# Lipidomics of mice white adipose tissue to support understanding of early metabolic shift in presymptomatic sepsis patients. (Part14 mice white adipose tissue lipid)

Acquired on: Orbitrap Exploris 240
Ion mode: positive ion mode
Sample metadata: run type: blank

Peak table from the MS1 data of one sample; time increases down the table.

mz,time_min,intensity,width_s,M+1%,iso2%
825.604,18.47,6.0e4,4,-,-
682.514,18.48,7.8e4,10,-,-
876.640,18.48,6.2e4,6,-,-
551.345,18.48,5.7e4,5,-,-
747.262,18.48,5.5e4,5,-,-
239.103,18.48,5.3e4,34,-,-
778.583,18.50,1.1e5,22,-,-
1188.377,18.50,5.1e4,16,-,-
801.587,18.51,8.9e4,13,-,-
1090.740,18.51,7.8e4,227,-,-
898.670,18.51,7.6e4,5,-,-
757.555,18.51,7.5e4,28,-,-
800.716,18.51,5.5e4,9,-,-
853.623,18.51,5.3e4,5,-,-
298.347,18.51,5.3e4,39,-,-
1062.782,18.52,9.9e4,158,-,-
892.298,18.52,7.1e4,8,-,-
1014.752,18.52,6.8e4,11,-,-
673.495,18.52,5.9e4,14,-,-
1130.333,18.53,8.7e4,50,-,-
875.319,18.53,6.5e4,22,-,-
798.596,18.54,1.3e5,8,-,-
819.597,18.54,7.1e4,4,-,-
796.583,18.54,6.5e4,18,-,-
835.617,18.54,6.2e4,9,-,-
809.592,18.54,5.8e4,7,-,-
744.653,18.54,5.8e4,20,-,-
760.550,18.55,8.1e4,9,-,-
745.456,18.55,6.5e4,12,-,-
480.426,18.55,6.4e4,68,-,-
775.067,18.55,6.0e4,7,-,-
725.535,18.55,5.8e4,5,-,-
700.520,18.55,5.4e4,5,-,-
579.362,18.55,5.1e4,8,-,-
682.180,18.56,1.4e5,53,-,-
777.576,18.56,8.8e4,53,-,-
856.637,18.56,7.7e4,28,-,-
786.701,18.56,6.2e4,5,-,-
780.233,18.56,5.7e4,5,-,-
717.023,18.56,5.4e4,8,-,-
817.944,18.57,9.0e4,45,-,-
661.495,18.57,8.5e4,12,-,-
818.595,18.57,8.3e4,12,-,-
701.861,18.57,8.3e4,12,-,-
848.627,18.57,8.2e4,21,-,-
767.561,18.57,6.2e4,7,-,-
593.443,18.57,5.6e4,4,-,-
285.928,18.57,5.5e4,19,-,-
500.379,18.57,5.0e4,10,-,-
956.210,18.58,9.6e4,64,-,-
820.278,18.58,7.0e4,16,-,-
1021.702,18.58,5.5e4,7,-,-
447.904,18.58,5.2e4,11,-,-
1100.812,18.58,4.9e4,9,-,-
817.275,18.59,7.8e4,3,-,-
875.986,18.59,7.6e4,18,-,-
770.562,18.59,5.7e4,9,-,-
1071.792,18.59,5.3e4,12,-,-
779.577,18.59,5.0e4,7,-,-
694.522,18.61,1.3e5,139,50,-
298.083,18.61,5.8e4,22,-,-
541.450,18.61,5.7e4,14,-,-
604.790,18.61,5.6e4,13,-,-
615.454,18.62,8.6e4,29,-,-
836.217,18.62,6.6e4,28,-,-
849.630,18.62,6.1e4,5,-,-
847.618,18.62,6.0e4,3,-,-
780.569,18.62,5.9e4,5,-,-
436.262,18.62,5.7e4,20,-,-
523.205,18.62,5.2e4,10,-,-
927.688,18.63,9.3e4,43,-,-
1101.316,18.63,7.7e4,53,-,-
578.437,18.63,7.6e4,66,-,-
1042.771,18.63,7.1e4,55,-,-
956.708,18.63,6.1e4,14,-,-
549.918,18.63,5.7e4,5,-,-
909.555,18.63,5.3e4,3,-,-
986.232,18.63,5.2e4,6,-,-
1072.298,18.64,8.9e4,232,-,-
833.606,18.64,7.4e4,15,-,-
584.438,18.64,7.0e4,95,-,-
832.607,18.64,6.7e4,14,-,-
365.106,18.64,5.2e4,5,-,-
1006.720,18.65,1.4e5,200,-,-
803.588,18.65,9.9e4,6,-,-
488.301,18.65,8.2e4,114,-,-
782.581,18.65,7.9e4,14,-,-
494.442,18.65,7.8e4,191,-,-
819.596,18.65,6.8e4,5,-,-
965.714,18.65,6.7e4,10,-,-
559.425,18.65,5.6e4,11,-,-
914.679,18.65,5.6e4,5,-,-
529.414,18.65,5.4e4,11,-,-
775.067,18.65,5.0e4,6,-,-
662.498,18.66,9.3e4,111,-,-
898.667,18.66,8.8e4,22,-,-
688.520,18.66,7.4e4,153,-,-
991.736,18.66,6.6e4,5,-,-
663.166,18.66,5.8e4,4,-,-
413.266,18.67,6.6e4,28,-,-
740.884,18.67,5.2e4,6,-,-
794.582,18.68,7.8e4,4,-,-
474.380,18.68,7.5e4,182,-,-
488.396,18.68,6.1e4,111,-,-
257.197,18.68,5.1e4,25,-,-
687.506,18.69,1.1e5,5,-,-
654.333,18.69,9.9e4,162,-,-
497.424,18.69,6.3e4,58,-,-
439.382,18.69,5.7e4,16,-,-
865.529,18.70,6.5e4,18,-,-
613.164,18.70,6.4e4,13,-,-
983.716,18.70,5.2e4,11,-,-
891.648,18.70,5.2e4,12,-,-
760.057,18.70,5.0e4,5,-,-
786.577,18.71,8.6e4,7,-,-
767.561,18.71,7.1e4,4,-,-
534.283,18.71,6.8e4,227,-,-
569.420,18.71,6.1e4,14,-,-
972.720,18.71,5.2e4,12,-,-
424.897,18.73,5.5e4,19,-,-
553.407,18.73,5.1e4,5,-,-
232.092,18.73,5.0e4,16,-,-
460.365,18.74,7.0e4,81,-,-
1014.753,18.74,6.6e4,13,-,-
1034.823,18.74,6.6e4,9,-,-
568.348,18.74,6.1e4,13,-,-
686.202,18.74,5.9e4,3,-,-
743.546,18.74,5.9e4,5,-,-
232.897,18.74,5.6e4,12,-,-
631.194,18.74,5.3e4,29,-,-
750.558,18.75,1.5e5,78,-,-
788.579,18.75,8.2e4,13,72,-
821.605,18.75,7.3e4,9,-,-
933.695,18.75,6.5e4,3,-,-
305.303,18.75,6.4e4,43,-,-
780.569,18.75,6.3e4,6,-,-
483.409,18.76,1.2e5,279,-,-
256.300,18.76,7.5e4,30,-,-
796.583,18.76,7.2e4,5,-,-
703.508,18.76,5.8e4,5,-,-
718.532,18.76,5.5e4,8,-,-
769.898,18.76,5.2e4,6,-,-
356.909,18.77,5.2e4,41,-,-
281.051,18.77,5.1e4,9,-,-
686.506,18.78,9.3e4,187,-,-
701.860,18.78,7.5e4,6,-,-
710.520,18.78,6.8e4,9,-,-
714.529,18.78,6.1e4,24,-,-
659.481,18.78,5.6e4,7,-,-
834.616,18.78,5.6e4,4,-,-
673.415,18.78,5.3e4,8,-,-
220.003,18.79,7.2e4,60,-,-
837.292,18.79,7.0e4,21,-,-
789.482,18.79,5.9e4,7,-,-
436.261,18.79,5.6e4,25,-,-
465.128,18.79,5.6e4,15,-,-
603.452,18.79,5.0e4,9,-,-
779.239,18.80,9.0e4,9,-,-
991.735,18.80,7.7e4,14,-,-
609.381,18.80,7.6e4,18,-,-
469.295,18.80,5.6e4,7,-,-
593.443,18.80,5.4e4,4,-,-
500.379,18.80,5.1e4,11,-,-
624.138,18.82,7.1e4,18,-,-
281.905,18.82,6.6e4,14,-,-
794.582,18.82,6.1e4,9,-,-
369.429,18.82,5.2e4,17,-,-
1101.815,18.82,5.2e4,6,-,-
762.820,18.82,5.1e4,3,-,-
1076.764,18.84,7.2e4,78,-,-
298.083,18.84,5.5e4,11,-,-
779.584,18.85,6.6e4,7,-,-
835.618,18.86,8.8e4,18,-,-
686.202,18.86,7.7e4,12,-,-
776.573,18.86,7.2e4,12,-,-
830.610,18.86,6.5e4,14,-,-
786.701,18.86,5.2e4,9,-,-
817.276,18.87,8.9e4,41,-,-
806.593,18.87,7.4e4,18,-,-
934.028,18.87,7.0e4,23,-,-
643.819,18.87,6.9e4,5,-,-
1034.823,18.87,5.6e4,7,-,-
300.202,18.87,5.0e4,9,-,-
425.364,18.88,7.2e4,82,-,-
848.629,18.88,6.6e4,22,-,-
543.842,18.88,6.6e4,13,-,-
814.599,18.88,6.5e4,5,-,-
413.266,18.88,6.4e4,22,-,-
793.916,18.88,5.0e4,7,-,-
371.163,18.89,1.0e5,164,-,-
775.565,18.89,7.8e4,22,-,-
687.508,18.89,7.0e4,12,-,-
1043.773,18.89,6.9e4,64,-,-
732.447,18.89,5.5e4,24,-,-
604.790,18.89,5.5e4,9,-,-
477.302,18.89,5.4e4,9,-,-
894.662,18.89,5.4e4,22,-,-
1008.731,18.90,5.6e4,12,-,-
813.595,18.90,5.2e4,5,-,-
529.414,18.90,5.0e4,12,-,-
753.561,18.91,1.2e5,47,-,-
543.340,18.91,9.7e4,27,-,-
834.224,18.91,8.2e4,22,-,-
786.576,18.91,6.8e4,6,-,-
798.926,18.91,6.2e4,18,-,-
1072.795,18.91,5.6e4,7,-,-
733.800,18.91,5.1e4,5,-,-
453.344,18.91,5.0e4,11,-,-
643.151,18.92,9.6e4,51,-,-
836.623,18.92,8.8e4,89,-,-
760.549,18.92,8.4e4,11,-,-
834.616,18.92,8.2e4,5,-,-
636.980,18.92,7.1e4,64,-,-
659.481,18.92,5.4e4,8,-,-
607.960,18.92,5.4e4,5,-,-
972.721,18.92,5.1e4,4,-,-
573.440,18.92,5.0e4,16,-,-
811.604,18.93,1.0e5,17,-,-
549.918,18.93,6.1e4,11,-,-
784.575,18.93,5.7e4,7,-,-
520.436,18.95,6.6e4,32,-,-
666.687,18.95,5.8e4,8,-,-
1091.744,18.96,5.8e4,32,-,-
279.159,18.97,7.7e4,120,-,-
775.068,18.97,5.7e4,7,-,-
210.110,18.98,1.2e5,256,-,-
704.516,18.98,1.2e5,14,-,-
663.167,18.98,8.9e4,5,-,-
590.551,18.98,7.0e4,97,-,-
865.529,18.98,6.9e4,8,-,-
819.597,18.98,6.7e4,6,-,-
1071.792,18.98,6.3e4,24,-,-
656.495,18.98,6.2e4,35,-,-
726.532,18.98,5.5e4,9,-,-
1129.834,18.98,5.4e4,4,-,-
809.592,18.98,5.2e4,7,-,-
875.987,18.99,8.4e4,36,-,-
978.762,18.99,8.3e4,57,-,-
792.575,18.99,6.9e4,5,-,-
820.276,18.99,6.9e4,19,-,-
623.804,19.00,8.8e4,59,92,-
665.461,19.00,5.6e4,11,-,-
541.450,19.00,5.4e4,20,-,-
535.335,19.00,5.2e4,15,-,-
718.529,19.00,5.1e4,11,-,-
933.692,19.01,9.0e4,12,-,-
993.742,19.01,8.8e4,101,-,-
895.335,19.01,6.4e4,22,-,-
611.628,19.01,5.5e4,9,-,-
569.420,19.02,5.8e4,5,-,-
875.318,19.02,5.6e4,9,-,-
777.072,19.03,8.4e4,10,-,-
803.589,19.03,7.8e4,25,-,-
775.563,19.03,7.1e4,9,-,-
833.607,19.03,5.5e4,10,-,-
462.147,19.03,5.0e4,11,-,-
775.690,19.04,1.1e5,26,-,-
445.346,19.04,8.8e4,114,-,-
847.618,19.04,8.3e4,28,-,-
796.582,19.04,7.3e4,4,-,-
835.618,19.04,7.0e4,8,-,-
760.550,19.05,7.6e4,5,-,-
892.299,19.05,7.0e4,11,-,-
380.337,19.05,6.6e4,86,-,-
972.388,19.05,6.4e4,6,-,-
682.515,19.05,6.0e4,13,-,-
779.238,19.07,8.8e4,14,-,-
403.353,19.07,6.3e4,70,-,-
833.242,19.07,6.2e4,5,-,-
759.902,19.08,1.2e5,20,-,-
691.506,19.08,6.4e4,47,-,-
584.359,19.08,6.1e4,59,-,-
281.905,19.08,5.1e4,12,-,-
466.374,19.09,5.0e4,7,-,-
832.240,19.10,9.3e4,121,-,-
385.179,19.10,6.0e4,51,-,-
631.393,19.10,5.9e4,15,-,-
876.642,19.10,5.8e4,4,-,-
673.414,19.10,5.6e4,8,-,-
672.527,19.10,5.5e4,16,-,-
700.520,19.10,5.4e4,5,-,-
838.612,19.10,5.1e4,8,-,-
735.537,19.11,7.5e4,5,-,-
674.505,19.11,6.6e4,55,-,-
920.559,19.11,5.6e4,32,-,-
389.112,19.11,5.6e4,5,-,-
772.569,19.12,7.3e4,7,-,-
607.960,19.12,7.0e4,8,-,-
788.577,19.12,6.2e4,6,-,-
1034.825,19.12,6.1e4,14,-,-
953.042,19.12,5.9e4,6,-,-
739.887,19.13,9.9e4,18,-,-
755.555,19.13,8.9e4,5,-,-
956.708,19.13,7.1e4,22,-,-
615.454,19.13,6.2e4,13,-,-
239.103,19.13,5.2e4,10,-,-
665.499,19.14,1.1e5,108,-,-
617.467,19.14,1.0e5,68,-,-
624.138,19.14,9.4e4,14,-,-
557.348,19.14,6.6e4,34,-,-
953.581,19.14,5.9e4,32,-,-
796.085,19.14,5.7e4,12,-,-
237.083,19.14,5.3e4,5,-,-
789.482,19.14,5.2e4,7,-,-
520.436,19.14,5.1e4,8,-,-
573.441,19.14,5.1e4,5,-,-
731.037,19.14,5.0e4,13,-,-
613.163,19.15,7.7e4,16,-,-
749.548,19.16,1.3e5,35,-,-
1042.772,19.16,7.1e4,31,-,-
459.362,19.18,1.9e5,155,-,-
464.431,19.18,6.7e4,150,-,-
788.681,19.18,6.4e4,28,-,-
628.464,19.18,5.9e4,61,-,-
516.374,19.18,5.9e4,28,-,-
687.507,19.19,1.0e5,47,-,-
357.147,19.19,9.4e4,139,-,-
898.667,19.19,7.8e4,51,-,-
695.522,19.19,7.5e4,23,-,-
673.494,19.19,7.3e4,22,-,-
529.332,19.19,5.4e4,3,-,-
1008.733,19.19,5.2e4,3,-,-
732.617,19.19,5.1e4,11,-,-
774.564,19.20,1.5e5,47,-,-
762.561,19.20,8.2e4,34,-,-
770.564,19.20,7.8e4,9,-,-
760.058,19.20,6.4e4,9,-,-
584.438,19.20,6.3e4,14,-,-
659.480,19.20,5.6e4,9,-,-
832.608,19.21,1.1e5,9,-,-
782.583,19.21,8.5e4,32,-,-
305.303,19.21,7.8e4,78,-,-
498.452,19.21,7.4e4,145,-,-
369.429,19.21,5.7e4,16,-,-
298.082,19.21,5.6e4,11,-,-
508.457,19.21,5.1e4,12,-,-
752.563,19.22,1.6e5,101,-,-
758.667,19.22,1.4e5,151,-,-
477.302,19.22,8.2e4,22,-,-
757.648,19.22,7.5e4,93,-,-
631.194,19.22,6.5e4,20,-,-
734.528,19.22,6.2e4,9,-,-
855.970,19.22,6.2e4,7,-,-
543.842,19.22,6.0e4,8,-,-
568.348,19.22,5.1e4,21,-,-
300.202,19.22,5.0e4,3,-,-
836.217,19.23,5.1e4,6,-,-
789.577,19.24,1.0e5,26,-,-
803.590,19.24,1.0e5,23,-,-
825.604,19.24,7.1e4,13,-,-
1063.785,19.24,6.4e4,16,-,-
806.595,19.24,5.8e4,12,-,-
553.408,19.24,5.7e4,46,-,-
469.296,19.24,5.1e4,10,-,-
573.440,19.24,5.0e4,10,-,-
740.221,19.25,1.4e5,48,-,-
798.262,19.25,1.3e5,9,-,-
820.602,19.25,8.5e4,15,-,-
257.197,19.25,5.8e4,33,-,-
662.833,19.26,1.3e5,12,-,-
701.860,19.26,9.2e4,77,-,-
614.410,19.26,5.4e4,7,-,-
702.015,19.26,5.2e4,7,-,-
604.456,19.27,6.6e4,45,-,-
672.527,19.27,6.3e4,20,-,-
764.895,19.27,6.2e4,3,-,-
755.553,19.27,5.6e4,7,-,-
818.594,19.28,9.6e4,70,-,-
848.629,19.28,8.3e4,9,-,-
492.405,19.28,6.7e4,179,-,-
603.453,19.28,5.6e4,11,-,-
769.563,19.28,5.3e4,14,-,-
1034.823,19.28,5.2e4,16,-,-
779.577,19.30,7.7e4,30,-,-
762.181,19.30,6.4e4,16,-,-
800.716,19.30,5.8e4,43,-,-
865.530,19.30,5.0e4,5,-,-
797.929,19.31,9.7e4,34,55,-
363.311,19.31,6.3e4,30,-,-
462.147,19.31,5.6e4,5,-,-
799.588,19.31,5.2e4,5,-,-
661.495,19.32,8.1e4,35,-,-
864.634,19.32,6.8e4,11,-,-
570.423,19.32,5.4e4,9,-,-
614.484,19.33,2.2e5,459,-,-
782.084,19.33,1.5e5,14,-,-
611.186,19.33,9.5e4,222,-,-
965.714,19.33,7.3e4,81,-,-
663.167,19.33,6.0e4,18,-,-
718.530,19.33,5.9e4,6,-,-
855.970,19.33,5.7e4,13,-,-
1048.803,19.33,5.5e4,6,-,-
331.248,19.34,1.6e5,253,-,-
287.200,19.34,1.1e5,155,-,-
793.578,19.34,7.8e4,5,-,-
682.515,19.34,7.8e4,9,-,-
775.067,19.34,5.8e4,4,-,-
700.518,19.34,5.6e4,8,-,-
1014.753,19.35,6.7e4,5,-,-
573.359,19.35,6.6e4,25,-,-
